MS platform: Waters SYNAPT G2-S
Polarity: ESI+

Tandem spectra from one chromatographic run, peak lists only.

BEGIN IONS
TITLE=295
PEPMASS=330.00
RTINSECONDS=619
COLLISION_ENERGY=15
59.091 487
102.911 487
110.848 640
127.111 487
187.153 512
188.213 819
189.234 487
190.840 743
198.975 743
220.922 487
224.048 538
256.940 819
265.883 999
270.007 487
END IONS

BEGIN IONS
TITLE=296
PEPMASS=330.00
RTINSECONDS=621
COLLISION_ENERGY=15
56.000 841
58.053 789
68.917 789
82.905 631
95.027 762
98.984 999
148.125 762
184.103 762
201.042 657
261.185 710
261.946 946
300.360 789
306.899 631
318.346 683
END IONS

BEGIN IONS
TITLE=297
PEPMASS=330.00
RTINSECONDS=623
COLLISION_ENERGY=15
80.066 500
97.968 575
107.106 475
109.937 500
114.860 500
131.072 475
135.894 524
138.972 599
144.180 599
182.793 575
208.767 500
214.916 724
231.859 500
243.929 999
END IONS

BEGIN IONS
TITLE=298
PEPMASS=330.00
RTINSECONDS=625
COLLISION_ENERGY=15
73.003 650
75.067 627
90.124 672
98.983 999
124.162 509
129.850 471
154.183 627
176.050 897
207.001 695
220.919 605
224.867 493
234.125 672
234.763 717
238.928 762
END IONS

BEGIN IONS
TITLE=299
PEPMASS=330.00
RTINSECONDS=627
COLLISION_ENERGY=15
101.065 512
102.004 707
128.161 707
169.812 497
181.833 707
217.889 731
220.921 999
238.927 950
247.875 658
256.936 641
256.942 553
270.885 804
277.172 634
296.724 487
END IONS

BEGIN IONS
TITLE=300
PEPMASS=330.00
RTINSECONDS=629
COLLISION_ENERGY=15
85.866 453
97.090 558
129.994 441
141.188 465
161.878 558
181.106 534
193.815 999
196.974 558
215.259 674
221.093 697
238.937 743
242.785 534
248.262 697
263.883 534
END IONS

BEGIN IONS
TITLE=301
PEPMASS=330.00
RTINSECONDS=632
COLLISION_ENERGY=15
53.897 463
61.964 452
70.091 547
70.982 464
106.096 476
165.965 569
227.837 500
251.929 476
271.828 595
275.076 999
278.910 547
284.165 595
288.105 856
296.982 714
END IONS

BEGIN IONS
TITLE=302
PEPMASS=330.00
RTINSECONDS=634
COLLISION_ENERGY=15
83.999 724
94.068 999
129.858 724
154.104 724
155.012 824
214.855 649
229.260 824
231.079 699
258.056 724
278.906 724
285.892 699
294.229 824
307.692 649
328.053 949
END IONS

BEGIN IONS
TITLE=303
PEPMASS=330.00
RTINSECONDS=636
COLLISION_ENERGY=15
72.104 452
123.120 666
127.942 714
142.079 476
147.109 999
180.850 452
196.053 571
238.901 785
261.153 476
276.302 476
300.172 547
304.846 547
309.991 714
316.876 547
END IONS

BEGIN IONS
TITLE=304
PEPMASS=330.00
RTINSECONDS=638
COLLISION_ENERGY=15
66.054 970
119.990 852
127.083 823
145.105 940
156.890 911
172.109 823
212.825 823
220.924 823
239.762 911
240.173 852
255.793 852
275.871 852
276.096 881
281.967 999
END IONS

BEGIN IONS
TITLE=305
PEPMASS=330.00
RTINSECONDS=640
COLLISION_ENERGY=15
50.995 724
68.017 500
72.054 497
74.006 549
75.099 738
83.053 774
126.021 999
143.989 574
151.024 699
156.177 599
188.926 524
202.906 749
219.202 524
238.228 599
END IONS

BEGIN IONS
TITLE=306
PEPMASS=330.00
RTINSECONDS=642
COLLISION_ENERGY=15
65.920 810
93.071 889
117.072 837
123.923 567
126.019 999
144.921 513
151.175 781
159.112 891
160.993 702
188.959 702
220.925 837
225.976 594
228.830 540
289.705 594
END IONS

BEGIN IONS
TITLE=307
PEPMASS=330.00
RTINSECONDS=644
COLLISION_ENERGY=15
52.982 762
77.038 789
109.090 683
116.149 920
128.145 789
132.970 736
156.087 762
176.940 789
198.008 631
239.065 552
241.823 815
263.103 578
285.893 999
288.894 789
END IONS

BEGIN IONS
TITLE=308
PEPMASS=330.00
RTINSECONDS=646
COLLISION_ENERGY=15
50.075 559
61.894 579
79.052 420
83.987 639
87.950 420
108.095 440
121.102 639
132.065 619
202.905 460
226.907 699
265.925 999
278.899 500
288.948 440
306.901 440
END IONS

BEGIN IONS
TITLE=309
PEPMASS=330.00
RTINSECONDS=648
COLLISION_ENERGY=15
50.970 683
64.012 868
68.001 552
68.077 789
89.042 683
94.029 683
188.140 631
194.783 999
196.206 526
197.075 552
212.985 579
250.053 552
256.924 762
278.902 579
END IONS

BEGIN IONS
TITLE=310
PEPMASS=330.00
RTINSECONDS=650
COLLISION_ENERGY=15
54.067 548
60.063 548
70.883 574
92.890 612
95.075 935
105.110 935
136.962 612
186.917 806
191.198 999
231.153 612
238.900 612
254.744 741
310.008 580
311.821 677
END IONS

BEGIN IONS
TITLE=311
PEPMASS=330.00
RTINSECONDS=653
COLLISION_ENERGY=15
63.894 622
111.079 558
126.930 619
133.065 999
136.063 494
147.092 558
149.097 408
173.096 386
178.925 601
179.866 386
204.995 472
215.829 451
261.052 451
284.291 408
END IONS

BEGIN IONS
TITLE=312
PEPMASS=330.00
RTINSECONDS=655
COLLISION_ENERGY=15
105.123 731
129.008 463
157.169 439
202.909 926
220.919 512
228.921 512
240.280 463
248.108 999
256.938 463
270.230 561
279.860 585
288.799 634
322.346 487
323.783 487
END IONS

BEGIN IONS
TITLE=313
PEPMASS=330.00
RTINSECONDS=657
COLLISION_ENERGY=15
70.066 365
71.991 286
95.085 365
108.912 360
131.899 301
132.832 301
138.021 476
145.042 317
165.165 286
190.842 381
238.927 444
241.793 349
241.957 397
312.329 999
END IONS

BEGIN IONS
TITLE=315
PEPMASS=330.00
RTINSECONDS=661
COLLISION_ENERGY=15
102.091 999
113.034 589
120.980 563
137.060 666
168.945 615
194.766 743
198.852 615
218.212 691
233.959 768
238.934 717
243.973 717
251.977 563
260.154 717
268.302 871
END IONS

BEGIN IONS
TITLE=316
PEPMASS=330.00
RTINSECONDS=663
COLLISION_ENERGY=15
70.025 562
71.922 906
84.959 593
125.023 999
127.156 718
172.104 874
203.190 593
206.081 593
231.858 593
248.920 593
284.822 937
287.069 906
288.855 843
297.775 656
END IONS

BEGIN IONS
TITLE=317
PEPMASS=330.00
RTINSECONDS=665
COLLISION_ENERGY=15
99.868 283
107.041 298
149.062 388
165.081 313
171.213 283
175.172 435
179.845 283
184.170 418
197.168 313
230.131 283
232.205 477
241.114 447
256.942 999
301.679 328
END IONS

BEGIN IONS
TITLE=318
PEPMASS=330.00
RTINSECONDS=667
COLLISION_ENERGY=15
78.014 612
122.972 612
123.867 645
124.095 612
128.010 645
133.940 645
146.097 999
183.982 645
198.911 742
200.946 645
204.175 967
206.020 677
273.162 967
300.678 709
END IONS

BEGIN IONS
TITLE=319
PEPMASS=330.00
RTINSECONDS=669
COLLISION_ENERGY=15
52.899 613
65.004 593
102.093 624
103.987 593
120.042 624
210.948 968
238.927 624
259.819 937
266.902 656
269.909 718
278.859 624
285.892 843
301.731 999
311.823 718
END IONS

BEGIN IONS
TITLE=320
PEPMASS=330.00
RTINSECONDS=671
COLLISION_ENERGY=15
55.921 812
70.095 809
74.071 660
87.959 593
93.026 999
122.857 598
124.051 656
159.121 719
184.789 937
220.922 687
279.835 656
303.284 781
307.374 719
311.831 687
END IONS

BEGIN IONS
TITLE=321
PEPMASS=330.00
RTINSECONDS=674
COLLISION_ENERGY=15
62.991 999
67.089 914
70.974 590
84.041 855
105.097 941
110.896 590
137.133 648
141.961 943
198.970 884
245.229 914
246.072 619
249.876 648
286.337 855
310.721 727
END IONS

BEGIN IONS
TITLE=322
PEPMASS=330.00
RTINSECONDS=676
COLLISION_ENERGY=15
55.901 741
73.908 870
81.070 935
82.947 829
113.867 967
150.986 999
159.030 903
165.008 903
174.160 677
199.919 935
224.866 677
238.297 677
276.306 677
302.099 903
END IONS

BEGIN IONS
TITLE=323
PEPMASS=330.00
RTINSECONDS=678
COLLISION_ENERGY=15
79.047 458
92.961 624
116.987 437
119.016 999
165.178 437
189.011 479
197.825 583
220.912 749
229.171 603
257.723 583
271.093 603
272.014 458
292.903 479
306.952 479
END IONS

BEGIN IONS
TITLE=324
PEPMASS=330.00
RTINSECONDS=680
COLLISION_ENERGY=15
59.018 545
61.021 566
70.064 999
75.043 696
98.129 878
101.088 575
124.979 575
134.965 908
146.075 575
251.870 663
267.880 575
285.295 696
301.869 575
312.321 999
END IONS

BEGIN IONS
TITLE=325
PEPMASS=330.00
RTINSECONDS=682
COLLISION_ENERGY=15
68.992 926
69.031 999
113.045 718
168.845 718
189.120 937
204.104 937
210.878 781
231.755 968
238.932 906
247.929 874
277.925 874
278.902 968
288.223 906
314.006 906
END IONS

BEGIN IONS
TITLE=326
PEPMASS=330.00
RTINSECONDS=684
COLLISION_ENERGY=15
75.979 967
76.027 967
84.919 612
100.992 612
104.014 580
130.864 999
144.028 903
149.023 742
179.845 645
180.009 612
200.122 645
209.792 612
217.247 608
257.109 774
END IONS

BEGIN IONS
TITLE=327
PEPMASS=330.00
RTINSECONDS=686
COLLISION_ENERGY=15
124.158 590
172.852 681
202.901 704
214.130 999
220.915 500
226.243 568
238.928 522
254.864 818
267.104 659
281.948 726
282.223 454
289.945 659
298.953 454
306.899 477
END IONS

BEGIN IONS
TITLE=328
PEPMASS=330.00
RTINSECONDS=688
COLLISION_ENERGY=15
62.095 563
117.074 563
139.930 794
184.050 743
184.888 640
190.102 999
202.809 717
215.932 612
216.923 487
251.070 640
270.951 512
288.997 615
320.011 512
321.131 512
END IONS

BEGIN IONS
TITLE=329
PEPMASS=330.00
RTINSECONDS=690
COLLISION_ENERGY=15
51.905 652
69.061 695
71.085 630
89.090 630
91.860 500
109.073 630
140.941 652
165.818 673
186.906 478
212.134 999
258.972 652
273.190 500
279.164 825
291.156 825
END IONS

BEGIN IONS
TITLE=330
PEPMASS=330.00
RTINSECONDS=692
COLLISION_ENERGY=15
66.969 610
69.956 583
72.044 860
81.997 527
104.096 500
127.981 500
139.061 999
174.810 500
191.853 500
192.080 694
284.264 500
289.156 641
289.707 527
313.052 749
END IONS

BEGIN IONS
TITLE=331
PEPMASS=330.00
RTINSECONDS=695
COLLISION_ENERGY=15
84.934 527
90.120 583
104.106 527
136.867 833
141.164 833
154.031 527
176.979 805
219.031 527
227.237 527
238.930 999
250.004 666
252.134 583
289.153 666
312.313 749
END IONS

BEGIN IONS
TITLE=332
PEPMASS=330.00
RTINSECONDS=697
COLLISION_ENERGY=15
81.007 473
136.080 473
178.849 552
180.885 631
183.853 999
189.859 526
205.868 552
219.238 500
232.179 552
242.066 526
243.049 500
248.864 657
275.780 500
299.855 710
END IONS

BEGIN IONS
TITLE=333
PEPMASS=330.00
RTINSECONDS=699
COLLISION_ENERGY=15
52.951 640
68.931 999
74.898 487
107.978 743
148.082 615
160.118 743
169.146 589
169.178 743
175.197 618
214.026 512
231.178 743
242.922 512
267.876 692
270.850 512
END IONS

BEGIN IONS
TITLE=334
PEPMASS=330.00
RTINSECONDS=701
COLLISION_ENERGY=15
64.066 574
88.075 500
129.890 592
147.859 389
161.065 370
163.100 426
210.960 481
215.924 999
230.047 407
240.827 537
254.019 376
278.859 555
315.232 370
321.217 740
END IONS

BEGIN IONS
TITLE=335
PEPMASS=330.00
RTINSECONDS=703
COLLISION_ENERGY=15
59.979 641
74.081 987
88.090 874
122.038 636
133.126 905
137.182 812
141.176 905
176.904 687
202.909 999
227.128 687
257.998 624
273.844 656
288.925 968
309.196 874
END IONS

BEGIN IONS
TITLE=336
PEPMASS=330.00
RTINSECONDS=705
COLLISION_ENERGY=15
59.028 421
74.875 999
81.070 442
82.886 421
87.079 456
113.881 484
141.116 484
188.088 695
203.092 632
233.231 548
236.878 484
258.809 590
275.333 611
283.854 695
END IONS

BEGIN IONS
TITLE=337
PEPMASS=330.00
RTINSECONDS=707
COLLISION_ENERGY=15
70.925 908
77.917 848
80.093 999
102.026 938
107.940 906
123.081 938
151.840 696
152.862 605
159.973 968
177.861 908
201.970 936
234.821 908
273.155 605
298.317 757
END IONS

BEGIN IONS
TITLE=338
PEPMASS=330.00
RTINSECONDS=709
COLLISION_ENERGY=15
81.021 878
92.067 726
95.042 878
109.102 666
135.920 757
155.020 878
190.085 908
202.110 999
227.137 666
243.120 696
256.939 878
312.956 938
321.029 696
321.297 666
END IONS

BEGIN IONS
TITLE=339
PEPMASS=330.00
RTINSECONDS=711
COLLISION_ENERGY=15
105.071 454
109.129 431
112.150 659
128.134 681
132.919 431
134.849 568
135.111 431
168.076 431
191.125 999
204.936 534
236.193 454
261.912 431
274.750 681
288.227 659
END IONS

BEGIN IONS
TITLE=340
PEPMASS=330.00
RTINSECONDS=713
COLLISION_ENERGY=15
71.030 744
86.076 968
122.838 984
129.068 656
131.117 624
163.970 812
184.048 999
197.135 809
212.962 656
223.134 687
246.750 968
287.217 874
293.164 687
313.857 905
END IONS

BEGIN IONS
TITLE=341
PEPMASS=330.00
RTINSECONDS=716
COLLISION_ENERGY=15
81.881 579
86.097 999
145.812 401
146.844 621
154.150 501
183.192 621
185.102 381
210.893 381
226.899 401
240.218 581
265.977 701
266.920 461
278.240 401
287.962 401
END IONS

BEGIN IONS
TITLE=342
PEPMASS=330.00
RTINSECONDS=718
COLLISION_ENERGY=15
61.005 999
81.082 666
106.042 632
108.056 632
109.102 631
121.026 656
122.016 606
221.775 733
251.766 599
280.171 999
286.193 666
287.127 599
288.206 599
323.095 733
END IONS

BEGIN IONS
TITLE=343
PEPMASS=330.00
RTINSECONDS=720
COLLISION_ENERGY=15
56.971 571
60.002 472
95.899 496
132.929 500
140.968 500
166.852 833
167.038 638
172.118 583
179.900 527
200.096 999
228.890 527
232.278 500
285.356 527
308.881 500
END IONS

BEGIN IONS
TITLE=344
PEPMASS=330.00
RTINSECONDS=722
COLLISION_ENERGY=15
57.071 718
69.084 999
88.988 905
95.084 968
97.964 676
114.876 905
116.963 656
140.178 937
227.043 968
228.876 656
231.888 687
271.168 687
282.136 905
288.956 656
END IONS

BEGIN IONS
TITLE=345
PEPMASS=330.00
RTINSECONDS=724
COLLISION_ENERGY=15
73.108 500
87.043 736
125.876 762
136.040 946
159.050 657
172.953 841
174.013 547
217.982 526
251.961 605
269.267 710
287.165 999
295.362 815
299.285 736
318.352 631
END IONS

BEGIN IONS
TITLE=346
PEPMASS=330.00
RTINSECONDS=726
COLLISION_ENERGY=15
77.035 743
83.086 788
93.884 743
103.983 768
137.062 987
137.985 743
153.113 768
161.095 999
173.849 768
222.275 692
241.026 563
265.832 563
283.060 845
297.106 640
END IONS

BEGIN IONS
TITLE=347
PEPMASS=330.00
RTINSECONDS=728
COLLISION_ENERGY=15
51.001 432
62.958 645
75.033 603
94.941 624
103.113 624
135.832 645
147.081 500
174.822 603
218.001 999
223.996 645
236.017 645
261.714 500
274.064 458
311.229 916
END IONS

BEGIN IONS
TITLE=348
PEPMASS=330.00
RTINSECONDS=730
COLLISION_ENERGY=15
102.975 828
163.160 856
165.855 599
183.968 571
211.820 599
240.245 628
244.227 999
244.236 571
249.982 657
290.083 828
294.770 642
297.320 628
324.775 599
325.779 630
END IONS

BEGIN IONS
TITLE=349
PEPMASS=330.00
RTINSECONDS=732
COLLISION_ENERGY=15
61.007 540
84.103 837
89.875 563
97.102 648
99.927 586
143.090 999
145.003 675
170.081 621
202.111 567
202.951 837
245.113 810
251.759 621
276.838 783
327.744 567
END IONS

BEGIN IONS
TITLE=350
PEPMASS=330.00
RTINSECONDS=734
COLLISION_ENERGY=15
59.011 512
69.031 921
79.075 845
85.974 794
86.876 651
127.140 487
128.146 487
176.211 487
185.118 605
224.258 512
261.718 487
302.202 615
303.057 666
312.008 999
END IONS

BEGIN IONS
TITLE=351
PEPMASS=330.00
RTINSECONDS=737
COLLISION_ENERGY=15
50.049 624
64.089 937
66.079 937
87.003 937
107.969 593
133.834 999
176.863 593
220.019 624
239.892 905
275.121 718
283.304 656
285.158 656
302.935 937
323.186 718
END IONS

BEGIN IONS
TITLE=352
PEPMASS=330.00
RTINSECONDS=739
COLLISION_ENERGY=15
88.073 999
91.869 733
118.836 699
163.110 699
175.058 666
194.886 999
199.768 799
207.156 733
228.179 666
228.883 699
247.002 704
251.927 766
259.950 666
278.862 966
END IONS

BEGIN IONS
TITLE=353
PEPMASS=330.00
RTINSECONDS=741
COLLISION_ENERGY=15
93.037 565
155.132 575
155.831 545
161.063 575
171.817 696
174.884 677
178.953 545
181.956 999
209.113 939
209.134 605
215.097 575
286.032 575
289.921 696
314.040 605
END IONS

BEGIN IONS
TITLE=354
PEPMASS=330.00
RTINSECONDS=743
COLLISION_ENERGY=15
72.033 581
74.907 558
79.046 705
94.062 588
105.969 823
122.097 881
131.129 735
136.062 588
172.919 852
187.201 617
204.109 999
218.874 911
274.921 705
323.145 617
END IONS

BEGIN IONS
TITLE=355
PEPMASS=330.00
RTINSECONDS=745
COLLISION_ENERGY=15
119.045 540
122.135 999
123.117 567
125.985 539
190.011 837
211.891 594
235.933 540
243.052 648
248.850 783
269.249 594
273.321 702
288.221 540
290.161 540
292.266 540
END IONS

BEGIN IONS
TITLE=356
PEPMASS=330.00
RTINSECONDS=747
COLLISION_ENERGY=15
93.901 677
93.916 580
133.896 644
139.019 709
165.115 644
185.006 967
194.889 612
222.810 741
223.004 838
248.007 612
258.812 999
258.878 644
283.756 612
323.088 612
END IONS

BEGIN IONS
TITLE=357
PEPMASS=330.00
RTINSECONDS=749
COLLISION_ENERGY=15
60.926 659
63.986 681
70.984 409
108.024 431
118.952 999
166.836 409
181.808 431
216.235 659
264.839 681
267.101 477
288.215 500
296.148 681
312.255 477
315.167 613
END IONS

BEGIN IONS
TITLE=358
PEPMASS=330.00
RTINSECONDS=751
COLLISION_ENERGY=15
73.030 500
75.976 583
106.880 519
121.059 500
121.925 777
146.888 833
186.879 916
197.876 527
203.043 943
205.097 999
228.100 694
269.243 639
283.256 555
297.915 749
END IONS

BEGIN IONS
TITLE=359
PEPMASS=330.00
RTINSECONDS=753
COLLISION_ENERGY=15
52.909 783
71.988 891
93.934 810
119.070 810
147.812 648
157.885 702
188.125 891
209.884 999
227.041 675
284.174 621
286.797 837
287.164 702
291.197 810
302.320 594
END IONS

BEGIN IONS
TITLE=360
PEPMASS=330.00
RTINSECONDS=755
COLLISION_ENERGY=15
74.057 696
111.133 878
118.992 908
119.896 786
137.059 666
149.063 666
172.922 818
187.869 999
238.058 666
267.273 726
311.271 939
312.203 878
325.119 787
325.881 878
END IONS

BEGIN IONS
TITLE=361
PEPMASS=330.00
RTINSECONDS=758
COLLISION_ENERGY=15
57.069 646
106.857 764
124.045 617
131.086 676
157.101 676
167.083 705
185.872 735
186.945 881
203.173 676
210.041 823
212.047 999
222.021 676
226.249 940
235.902 764
END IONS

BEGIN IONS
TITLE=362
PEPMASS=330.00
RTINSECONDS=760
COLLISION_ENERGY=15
70.043 828
76.876 628
132.919 591
134.064 999
149.134 563
174.171 885
216.952 628
222.982 657
231.146 599
240.099 628
283.156 542
300.091 542
300.283 571
325.850 599
END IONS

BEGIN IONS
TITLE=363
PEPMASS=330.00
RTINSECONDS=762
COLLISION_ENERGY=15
57.897 446
63.918 659
70.014 633
78.917 595
110.072 595
138.064 722
141.067 744
155.053 489
168.003 531
281.337 531
284.922 468
298.185 468
306.229 999
311.259 914
END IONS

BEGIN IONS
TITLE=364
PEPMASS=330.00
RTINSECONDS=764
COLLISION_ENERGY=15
65.989 527
67.995 666
91.998 833
94.032 805
157.925 527
169.084 555
172.036 721
190.928 541
256.713 685
283.128 999
285.039 805
287.907 943
288.973 611
326.988 555
END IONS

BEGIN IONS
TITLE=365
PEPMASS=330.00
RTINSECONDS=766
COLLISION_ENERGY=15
51.060 477
71.086 999
75.943 591
95.033 590
109.900 517
114.960 431
136.849 681
165.115 431
169.111 454
199.972 545
213.777 522
234.091 636
284.176 500
322.724 558
END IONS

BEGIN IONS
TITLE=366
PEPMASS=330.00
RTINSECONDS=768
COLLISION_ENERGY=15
50.046 447
68.036 743
69.896 516
70.965 845
78.066 451
89.035 487
91.097 487
181.811 768
193.112 794
218.993 692
237.260 461
288.150 999
305.875 563
309.271 512
END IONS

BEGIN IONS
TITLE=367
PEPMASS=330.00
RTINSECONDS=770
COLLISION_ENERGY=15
100.070 575
113.046 575
114.090 999
121.869 636
139.877 757
159.024 545
193.016 575
227.106 605
245.930 575
268.303 999
271.139 575
295.303 575
302.701 605
303.110 696
END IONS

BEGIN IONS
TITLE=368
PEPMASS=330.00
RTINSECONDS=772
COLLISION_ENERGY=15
106.086 560
123.918 460
131.085 799
136.037 600
137.058 999
153.051 480
163.076 420
163.213 440
176.941 480
213.169 420
220.938 640
269.249 440
305.143 600
318.664 580
END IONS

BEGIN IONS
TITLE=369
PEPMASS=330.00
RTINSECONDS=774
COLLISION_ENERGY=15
81.042 552
100.959 552
109.077 868
110.106 657
110.145 552
162.973 657
177.933 762
178.881 868
252.884 605
312.203 999
312.278 657
312.300 631
312.361 683
322.055 579
END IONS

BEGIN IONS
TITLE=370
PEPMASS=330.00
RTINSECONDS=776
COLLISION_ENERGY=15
57.071 787
104.941 939
106.087 823
114.997 666
124.908 878
136.036 999
155.043 666
173.184 710
258.073 727
260.161 909
271.243 969
287.683 909
312.284 687
313.109 848
END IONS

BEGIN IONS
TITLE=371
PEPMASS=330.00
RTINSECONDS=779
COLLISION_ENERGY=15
77.023 692
91.097 586
92.048 632
92.866 710
95.032 842
98.096 992
157.972 872
167.125 632
212.146 782
239.897 999
245.121 692
287.010 632
307.085 601
312.259 812
END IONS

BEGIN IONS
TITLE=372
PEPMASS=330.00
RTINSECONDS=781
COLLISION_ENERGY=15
61.070 823
67.945 970
69.021 882
71.028 934
133.034 748
151.100 705
153.119 941
167.958 941
204.203 882
211.098 823
228.020 853
269.891 999
270.128 676
288.922 853
END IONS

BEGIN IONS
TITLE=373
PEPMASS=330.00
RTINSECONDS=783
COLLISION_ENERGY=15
63.019 911
90.915 969
102.948 882
129.901 852
162.921 881
182.154 705
184.911 852
195.835 999
205.141 705
242.109 734
248.162 734
249.740 882
272.148 882
295.217 852
END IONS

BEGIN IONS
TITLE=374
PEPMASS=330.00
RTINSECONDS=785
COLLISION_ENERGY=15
84.063 737
121.867 636
133.167 681
150.811 681
182.882 681
201.953 568
205.147 545
208.024 659
224.094 636
245.168 999
256.981 749
259.799 636
314.356 681
317.872 636
END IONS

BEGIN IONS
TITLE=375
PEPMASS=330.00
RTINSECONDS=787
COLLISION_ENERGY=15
109.100 850
131.085 786
132.089 571
147.996 617
194.839 638
197.132 638
206.139 701
208.143 680
239.049 638
247.993 744
274.187 765
287.217 999
288.217 999
315.062 638
END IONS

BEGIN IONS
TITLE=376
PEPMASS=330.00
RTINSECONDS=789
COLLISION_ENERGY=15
58.021 512
70.914 768
83.086 552
95.035 666
104.044 819
128.173 743
133.102 999
146.061 615
147.118 726
181.970 768
276.124 563
278.218 615
313.173 538
322.871 768
END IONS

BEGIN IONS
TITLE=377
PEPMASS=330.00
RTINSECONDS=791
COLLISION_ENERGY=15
62.887 878
64.041 939
83.114 999
90.922 696
137.818 666
162.091 666
173.913 726
174.117 696
176.839 999
184.125 939
221.099 666
271.072 878
313.308 848
327.032 696
END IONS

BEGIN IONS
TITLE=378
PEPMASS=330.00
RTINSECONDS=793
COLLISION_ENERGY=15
59.050 794
67.883 512
82.880 487
106.086 589
109.042 999
109.927 487
125.024 717
125.958 589
199.177 577
202.872 640
221.765 512
266.175 794
286.281 768
298.097 717
END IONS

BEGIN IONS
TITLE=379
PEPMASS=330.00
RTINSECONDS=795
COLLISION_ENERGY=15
65.040 925
72.021 703
97.102 703
119.035 777
122.941 999
125.026 925
126.963 777
148.191 730
189.114 888
207.145 703
207.760 703
209.828 814
241.201 703
312.332 888
END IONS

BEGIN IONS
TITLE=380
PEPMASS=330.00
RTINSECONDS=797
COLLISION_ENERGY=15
61.002 400
62.936 400
70.884 644
100.994 889
112.894 664
114.890 688
134.864 422
181.119 422
200.807 400
225.851 422
270.085 422
272.041 999
285.164 688
327.024 666
END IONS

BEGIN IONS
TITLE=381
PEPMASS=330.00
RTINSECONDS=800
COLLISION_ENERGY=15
85.104 655
97.016 999
110.889 619
151.121 821
153.876 620
158.838 620
174.106 723
180.886 999
189.113 792
202.899 655
225.014 790
239.180 655
245.174 827
303.162 620
END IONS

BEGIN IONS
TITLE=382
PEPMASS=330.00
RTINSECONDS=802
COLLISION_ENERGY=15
66.919 666
76.953 933
98.953 699
113.849 899
137.060 666
137.145 666
169.957 712
197.779 700
230.118 733
232.158 833
246.811 766
255.048 700
262.877 700
268.991 999
END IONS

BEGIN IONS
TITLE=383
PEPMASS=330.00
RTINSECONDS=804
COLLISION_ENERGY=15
55.060 773
62.993 644
85.076 897
120.869 575
124.963 580
140.923 612
175.099 773
177.994 580
186.058 838
190.029 999
210.805 612
220.967 967
269.712 580
299.780 612
END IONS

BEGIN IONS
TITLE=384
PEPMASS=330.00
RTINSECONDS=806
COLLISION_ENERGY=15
77.980 583
86.021 805
94.073 999
102.093 692
109.090 500
120.088 528
138.853 500
141.936 555
168.970 528
173.094 889
198.127 583
242.204 722
268.168 500
290.682 694
END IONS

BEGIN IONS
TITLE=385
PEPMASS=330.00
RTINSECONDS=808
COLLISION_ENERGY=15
69.982 707
76.955 679
78.977 869
85.076 799
113.990 998
164.018 679
194.962 679
218.103 759
229.104 759
230.201 999
230.784 679
236.981 759
247.084 799
296.236 719
END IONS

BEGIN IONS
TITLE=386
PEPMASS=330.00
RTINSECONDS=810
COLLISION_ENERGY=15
58.077 845
60.028 922
64.901 845
87.929 730
93.976 730
97.065 730
109.086 730
115.124 845
153.879 730
173.080 768
178.996 999
242.136 999
248.193 922
292.346 730
END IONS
